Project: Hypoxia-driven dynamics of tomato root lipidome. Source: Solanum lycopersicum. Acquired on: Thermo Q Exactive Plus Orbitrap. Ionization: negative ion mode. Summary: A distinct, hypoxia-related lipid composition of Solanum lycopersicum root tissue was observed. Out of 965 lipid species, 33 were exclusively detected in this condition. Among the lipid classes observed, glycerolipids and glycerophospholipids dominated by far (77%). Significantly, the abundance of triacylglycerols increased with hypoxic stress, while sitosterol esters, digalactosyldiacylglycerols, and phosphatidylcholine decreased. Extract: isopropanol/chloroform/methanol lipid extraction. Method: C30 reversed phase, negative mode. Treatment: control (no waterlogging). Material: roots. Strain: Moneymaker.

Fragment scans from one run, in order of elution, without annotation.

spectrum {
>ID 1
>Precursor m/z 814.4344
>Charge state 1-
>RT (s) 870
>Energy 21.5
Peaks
141.9593 6 | 255.2323 3 | 279.2332 4
310.0847 3 | 340.6930 2 | 391.2246 4
540.1788 3 | 671.4657 7 | 749.4533 2
754.3866 25 | 771.3915 4 | 796.4214 14
814.4337 100
}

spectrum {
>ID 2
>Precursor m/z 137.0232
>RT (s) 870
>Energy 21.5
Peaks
69.9910 100 | 76.0054 10 | 93.0330 76
108.0197 12 | 137.0230 67
}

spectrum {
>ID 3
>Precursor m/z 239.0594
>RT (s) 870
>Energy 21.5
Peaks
151.0459 7 | 152.9588 7 | 195.1386 41
223.0280 100
}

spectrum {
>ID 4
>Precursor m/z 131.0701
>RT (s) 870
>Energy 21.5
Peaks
85.0647 13 | 86.8678 9 | 87.0436 49
98.9380 10 | 99.9244 22 | 113.9249 100
131.0702 42
}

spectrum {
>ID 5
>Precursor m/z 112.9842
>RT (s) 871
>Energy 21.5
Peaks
59.0488 1 | 68.9942 100 | 70.0353 2
112.9842 10
}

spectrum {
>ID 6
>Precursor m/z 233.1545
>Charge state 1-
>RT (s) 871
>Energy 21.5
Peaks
188.9402 1 | 226.1913 1 | 233.1541 100
}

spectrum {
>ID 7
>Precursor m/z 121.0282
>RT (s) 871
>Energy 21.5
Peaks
51.4320 3 | 81.1751 3 | 97.2668 13
107.2349 4 | 121.0282 100
}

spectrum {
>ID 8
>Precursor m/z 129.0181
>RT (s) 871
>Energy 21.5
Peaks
77.9024 19 | 85.0281 100 | 99.9245 57
129.0180 47
}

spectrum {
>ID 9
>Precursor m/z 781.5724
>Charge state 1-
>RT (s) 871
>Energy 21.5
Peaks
71.0368 12 | 71.0411 8 | 71.0443 8
241.2172 42 | 288.2928 89 | 424.2867 5
735.5320 6 | 781.5739 100
}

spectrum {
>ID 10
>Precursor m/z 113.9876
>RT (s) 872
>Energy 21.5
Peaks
68.9943 100 | 69.9976 93 | 97.9301 21
113.9877 21
}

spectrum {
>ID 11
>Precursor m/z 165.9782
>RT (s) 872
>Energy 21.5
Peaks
51.9137 3 | 53.0017 3 | 122.0600 3
150.0095 4 | 156.8457 4 | 165.9782 100
}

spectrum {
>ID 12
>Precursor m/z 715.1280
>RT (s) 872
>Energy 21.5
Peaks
140.0107 2 | 196.0374 1 | 255.2330 31
256.2365 4 | 279.2331 100 | 280.2365 16
434.2670 1 | 452.2788 7 | 453.2818 1
}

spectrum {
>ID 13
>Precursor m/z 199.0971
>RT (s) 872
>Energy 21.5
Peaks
96.9246 26 | 110.9414 24 | 155.1066 72
156.8939 45 | 199.0971 100
}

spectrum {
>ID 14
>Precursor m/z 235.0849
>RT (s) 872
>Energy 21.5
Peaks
71.0450 24 | 90.9319 54 | 102.9317 24
103.9188 35 | 128.9842 29 | 145.0155 100
146.9582 41 | 212.7601 26
}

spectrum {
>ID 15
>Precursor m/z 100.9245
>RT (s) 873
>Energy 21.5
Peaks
70.0110 5 | 70.0151 13 | 100.9246 100
}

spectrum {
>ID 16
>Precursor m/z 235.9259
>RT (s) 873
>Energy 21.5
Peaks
60.0644 14 | 91.9298 14 | 103.9188 24
174.0091 31 | 176.0248 62 | 178.0402 100
190.9281 12 | 204.9398 13
}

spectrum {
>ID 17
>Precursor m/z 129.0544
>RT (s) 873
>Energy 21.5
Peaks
85.0280 100 | 89.0789 26 | 99.9242 45
101.0236 33 | 129.0545 35
}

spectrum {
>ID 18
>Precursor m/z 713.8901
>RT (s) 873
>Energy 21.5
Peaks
140.0106 2 | 255.2329 31 | 279.2330 100
434.2676 2 | 452.2785 7
}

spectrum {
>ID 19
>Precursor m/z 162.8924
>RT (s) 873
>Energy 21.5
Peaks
63.0672 4 | 118.9230 7 | 118.9913 11
119.0487 13 | 142.9238 6 | 162.8925 100
}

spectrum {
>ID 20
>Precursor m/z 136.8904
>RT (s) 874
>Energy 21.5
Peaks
55.9361 4 | 71.0320 6 | 71.0377 15
71.0413 11 | 93.0331 30 | 136.8906 100
}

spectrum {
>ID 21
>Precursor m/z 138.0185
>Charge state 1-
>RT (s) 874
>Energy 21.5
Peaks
108.0204 7 | 111.0071 3 | 129.1035 3
138.0185 100
}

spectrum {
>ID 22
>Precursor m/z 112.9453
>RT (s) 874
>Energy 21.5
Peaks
59.0488 1 | 68.9942 100
}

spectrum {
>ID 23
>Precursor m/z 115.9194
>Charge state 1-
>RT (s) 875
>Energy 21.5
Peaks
99.9243 11 | 115.9194 100
}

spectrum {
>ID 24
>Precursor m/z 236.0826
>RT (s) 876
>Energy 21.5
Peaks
86.9756 9 | 91.9299 21 | 103.9189 22
107.9249 10 | 135.9231 11 | 145.9299 16
174.0085 23 | 176.0246 68 | 178.0399 100
236.0839 23
}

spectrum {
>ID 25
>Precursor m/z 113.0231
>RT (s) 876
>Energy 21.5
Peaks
59.0488 1 | 68.9943 100
}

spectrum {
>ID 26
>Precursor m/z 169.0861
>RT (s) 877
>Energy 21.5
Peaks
71.0486 6 | 97.0648 7 | 104.8999 4
118.1080 4 | 123.0802 4 | 125.0959 100
126.0992 4 | 169.0862 40
}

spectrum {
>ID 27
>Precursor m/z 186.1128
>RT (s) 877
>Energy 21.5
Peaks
95.8793 4 | 125.0959 54 | 142.0943 4
142.1229 5 | 142.8969 12 | 156.8930 3
158.8922 16 | 186.1127 100
}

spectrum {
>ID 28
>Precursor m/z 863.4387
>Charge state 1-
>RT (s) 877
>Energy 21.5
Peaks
156.9578 4 | 158.8226 3 | 196.0376 8
241.1417 4 | 269.9684 5 | 270.9660 9
288.9768 6 | 291.7109 3 | 452.2733 4
453.1725 6 | 453.2817 9 | 508.1949 4
509.1997 8 | 511.2112 36 | 527.2021 17
535.2152 16 | 555.2014 100 | 579.2028 44
589.6104 4 | 698.8011 3 | 714.5107 5
745.4494 4 | 771.4255 52 | 863.4297 8
}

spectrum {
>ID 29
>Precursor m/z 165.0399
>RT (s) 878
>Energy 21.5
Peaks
93.0336 4 | 121.0281 14 | 121.0642 7
147.8231 4 | 149.0085 100 | 150.0091 6
165.0397 65
}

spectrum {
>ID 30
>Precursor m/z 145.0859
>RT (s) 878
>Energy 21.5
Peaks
83.0488 5 | 99.0801 3 | 99.9246 4
100.9322 36 | 101.0594 6 | 101.9324 4
115.9193 100 | 116.9195 9 | 116.9272 3
132.9219 1 | 145.0860 5
}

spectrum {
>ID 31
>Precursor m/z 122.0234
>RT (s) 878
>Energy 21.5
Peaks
54.9107 9 | 63.0279 8 | 67.0941 9
71.0348 19 | 71.0392 23 | 71.0425 18
94.0284 32 | 122.0232 100
}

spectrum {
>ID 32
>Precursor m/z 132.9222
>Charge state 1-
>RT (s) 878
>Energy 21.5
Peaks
70.9278 2 | 100.9322 6 | 115.9193 100
116.9196 4 | 132.9222 18
}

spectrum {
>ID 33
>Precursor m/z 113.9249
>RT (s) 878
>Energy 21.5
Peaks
68.9942 35 | 69.9976 36 | 70.0282 2
97.9300 10 | 110.8982 2 | 113.9249 100
}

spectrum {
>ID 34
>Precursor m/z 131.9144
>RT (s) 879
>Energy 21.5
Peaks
71.0333 2 | 71.0388 3 | 71.0420 3
99.9244 5 | 100.9321 5 | 115.9193 100
128.8365 1
}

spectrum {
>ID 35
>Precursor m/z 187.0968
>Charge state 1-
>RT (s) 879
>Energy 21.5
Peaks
124.1269 2 | 125.0959 45 | 132.0219 2
142.8970 8 | 143.8979 10 | 158.8925 12
159.8930 10 | 169.0853 3 | 171.9436 2
187.0970 100
}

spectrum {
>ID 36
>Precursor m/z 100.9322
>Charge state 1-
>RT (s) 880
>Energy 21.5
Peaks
99.9243 34 | 100.9246 27 | 100.9322 100
101.0231 1
}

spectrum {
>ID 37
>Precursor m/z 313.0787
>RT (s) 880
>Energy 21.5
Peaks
74.9582 4 | 75.0072 67 | 80.9179 5
91.0206 100 | 255.2333 9 | 297.0468 8
}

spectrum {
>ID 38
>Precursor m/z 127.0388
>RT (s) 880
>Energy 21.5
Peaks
68.0368 30 | 71.0325 46 | 71.0380 100
71.0413 56 | 83.0486 76 | 127.0385 81
}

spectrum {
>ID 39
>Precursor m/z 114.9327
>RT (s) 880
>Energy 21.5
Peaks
68.9944 23 | 71.0488 3 | 97.9302 13
99.9244 71 | 114.9328 100
}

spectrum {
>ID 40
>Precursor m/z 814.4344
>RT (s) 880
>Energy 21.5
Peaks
58.0542 2 | 110.1072 3 | 141.9588 9
196.8937 5 | 219.2690 5 | 255.2317 3
265.1975 3 | 279.2340 4 | 285.1142 3
620.1188 3 | 671.4570 4 | 712.4914 5
754.3887 34 | 796.4192 14 | 814.4335 100
}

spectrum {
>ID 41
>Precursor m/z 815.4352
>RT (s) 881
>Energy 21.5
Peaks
269.2484 10 | 279.2336 29 | 313.2787 4
755.3937 24 | 756.5535 40 | 797.4282 12
815.4374 100
}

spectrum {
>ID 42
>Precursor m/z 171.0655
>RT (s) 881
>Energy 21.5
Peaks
59.0123 15 | 125.0952 9 | 127.0750 100
127.1114 16 | 171.0652 42
}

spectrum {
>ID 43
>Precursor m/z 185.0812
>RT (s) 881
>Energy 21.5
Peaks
59.0121 14 | 125.0957 31 | 140.8986 71
141.0909 100 | 148.9404 12 | 156.8935 99
158.9418 12 | 185.0810 80
}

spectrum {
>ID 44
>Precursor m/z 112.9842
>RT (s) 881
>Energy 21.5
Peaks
59.0488 1 | 68.9942 100 | 70.0350 2
112.9842 9
}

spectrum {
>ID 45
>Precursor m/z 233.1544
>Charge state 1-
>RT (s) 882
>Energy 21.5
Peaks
65.9528 1 | 69.9074 7 | 69.9117 1
137.8183 1 | 139.0061 1 | 148.9890 1
233.1541 100
}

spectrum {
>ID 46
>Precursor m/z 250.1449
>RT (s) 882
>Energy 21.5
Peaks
54.9418 1 | 96.0897 1 | 130.0605 2
134.9857 3 | 204.9804 2 | 250.1447 100
}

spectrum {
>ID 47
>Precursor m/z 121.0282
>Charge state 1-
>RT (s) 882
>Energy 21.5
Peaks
88.0100 4 | 94.0284 9 | 112.9658 3
121.0282 100
}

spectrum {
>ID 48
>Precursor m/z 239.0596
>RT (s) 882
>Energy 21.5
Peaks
71.0361 12 | 71.0407 14 | 71.0442 11
138.0492 5 | 195.1386 35 | 223.0280 100
}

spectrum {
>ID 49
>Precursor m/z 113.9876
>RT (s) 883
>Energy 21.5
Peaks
57.0328 3 | 64.0224 3 | 68.9942 100
69.9976 91 | 97.9298 13 | 113.9876 21
}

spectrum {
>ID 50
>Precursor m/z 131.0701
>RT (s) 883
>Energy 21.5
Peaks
59.0121 11 | 74.0011 10 | 85.0644 44
87.0437 62 | 99.9243 30 | 113.9248 100
131.0701 71
}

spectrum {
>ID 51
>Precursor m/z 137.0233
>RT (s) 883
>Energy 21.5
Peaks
70.9272 73 | 76.1086 13 | 93.0331 100
108.0204 16 | 137.0236 99
}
